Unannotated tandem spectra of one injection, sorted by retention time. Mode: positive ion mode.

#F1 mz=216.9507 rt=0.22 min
80.9485 100.0, 82.9455 24.1, 90.9772 29.4, 120.0034 1.2, 126.0528 1.0, 150.0139 5.5

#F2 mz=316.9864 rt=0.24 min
70.0659 4.1, 72.0815 1.6, 80.9485 43.7, 82.9455 3.8, 84.0814 1.7, 96.9223 3.0, 104.1074 1.1, 110.0717 1.6, 112.8961 1.7, 124.9378 3.0, 129.1025 2.8, 136.0483 10.7, 138.9065 9.6, 150.0138 1.4, 156.0767 2.0, 164.9299 2.2, 167.9798 5.2, 169.9859 28.2, 171.9819 1.8, 173.0299 1.2, 185.9599 1.8, 185.9903 4.5, 190.0972 2.2, 191.0404 21.4, 198.9153 1.0, 198.9744 9.3, 199.9907 5.9, 201.9338 1.9, 203.0527 100.0, 214.0063 7.0, 223.9459 1.5, 238.1187 1.4, 257.9493 1.5, 259.9468 1.6, 260.0271 13.8

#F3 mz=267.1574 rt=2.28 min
85.0655 8.1, 93.0705 9.9, 95.0496 7.5, 95.0862 7.9, 99.0447 17.5, 101.0603 7.3, 105.0706 6.3, 109.0652 10.0, 111.0813 7.6, 117.9458 7.8, 123.0807 7.8, 136.8872 7.1, 139.0754 7.7, 149.0964 11.4, 165.0916 7.6, 167.1064 9.0, 187.9591 7.0, 189.1274 7.2, 191.1070 10.8, 197.1374 8.7, 207.0996 6.7, 209.1173 13.0, 215.7715 6.7, 231.1380 10.9, 233.1557 7.3, 251.1255 7.9, 267.1568 100.0

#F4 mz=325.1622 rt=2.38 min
64.0691 6.4, 70.0660 10.0, 71.9298 7.1, 73.0930 6.2, 91.8882 10.9, 93.0510 6.5, 97.0289 9.7, 246.1882 8.1, 295.9708 8.4, 307.1525 20.3, 309.1678 10.8, 325.1609 100.0

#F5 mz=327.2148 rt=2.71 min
71.0498 8.7, 74.0971 6.3, 81.0705 5.3, 83.0497 4.7, 85.0653 11.7, 93.0704 6.6, 95.0861 8.7, 97.0652 5.1, 99.0446 7.8, 105.0703 7.0, 107.0860 12.1, 109.0650 6.7, 109.1015 7.4, 111.0811 6.2, 119.0858 7.7, 121.1014 8.0, 123.0808 10.7, 125.0964 8.2, 127.0757 12.1, 133.1012 8.8, 135.0807 5.8, 145.1009 6.3, 149.0964 10.3, 151.1118 9.4, 161.0958 5.7, 167.1066 6.2, 179.1648 5.3, 222.9117 5.3, 264.8737 11.0, 296.1858 8.5, 327.2142 100.0

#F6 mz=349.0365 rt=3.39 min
56.9168 25.9, 65.0440 26.6, 81.0706 72.2, 85.0652 30.3, 90.0546 28.1, 93.0705 40.0, 95.0497 36.4, 99.0445 67.9, 99.0807 35.3, 107.0145 29.7, 107.0858 58.1, 109.0652 66.1, 121.0752 31.1, 121.1014 55.2, 125.0965 58.0, 127.0757 36.1, 135.0804 63.3, 136.0617 46.5, 153.0911 39.1, 164.8650 28.6, 167.1069 39.9, 179.1070 64.4, 197.1172 47.6, 202.9174 43.7, 297.1338 100.0, 315.1441 59.1

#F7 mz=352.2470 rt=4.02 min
80.9485 10.8, 90.9772 11.9, 95.0859 6.2, 113.0966 5.1, 129.8602 4.7, 130.1696 4.1, 134.8942 4.7, 165.0910 6.1, 170.1964 4.9, 183.1020 7.9, 224.1257 4.6, 266.8927 5.5, 271.8357 4.4, 352.2460 100.0

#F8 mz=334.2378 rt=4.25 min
58.9632 3.5, 80.9485 5.0, 101.0603 5.9, 107.0860 4.3, 111.0445 13.0, 123.1168 6.0, 129.0549 8.4, 137.1332 3.9, 153.1275 5.9, 167.0704 4.2, 171.1376 8.1, 177.0334 3.9, 185.2249 4.2, 186.1478 4.7, 193.8568 3.7, 194.1159 8.6, 200.8271 4.4, 281.1742 4.8, 299.1844 4.9, 306.8717 4.9, 334.2352 100.0

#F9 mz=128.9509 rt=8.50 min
72.9377 1.3, 77.9994 10.3, 86.0070 7.3, 87.0046 100.0, 96.0098 9.3, 97.0081 1.5, 111.9687 5.3, 112.9671 2.0, 113.9640 78.0

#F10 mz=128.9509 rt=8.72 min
71.9300 1.2, 72.9377 1.3, 77.0017 1.1, 77.9994 9.9, 78.9977 1.7, 84.0450 2.9, 86.0070 7.2, 87.0046 100.0, 88.9531 2.6, 89.9403 1.3, 96.0098 11.3, 97.0081 6.0, 100.0248 1.1, 105.0037 1.1, 107.9509 2.3, 111.9687 5.0, 112.9671 1.9, 113.9640 74.3, 120.0239 1.2, 125.9611 1.5

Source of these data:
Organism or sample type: Homo sapiens
Acquired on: Q Exactive
Study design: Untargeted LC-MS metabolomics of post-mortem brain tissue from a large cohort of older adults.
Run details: material: brain tissue
Project: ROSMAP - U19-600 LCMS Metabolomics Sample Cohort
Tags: brain
MassIVE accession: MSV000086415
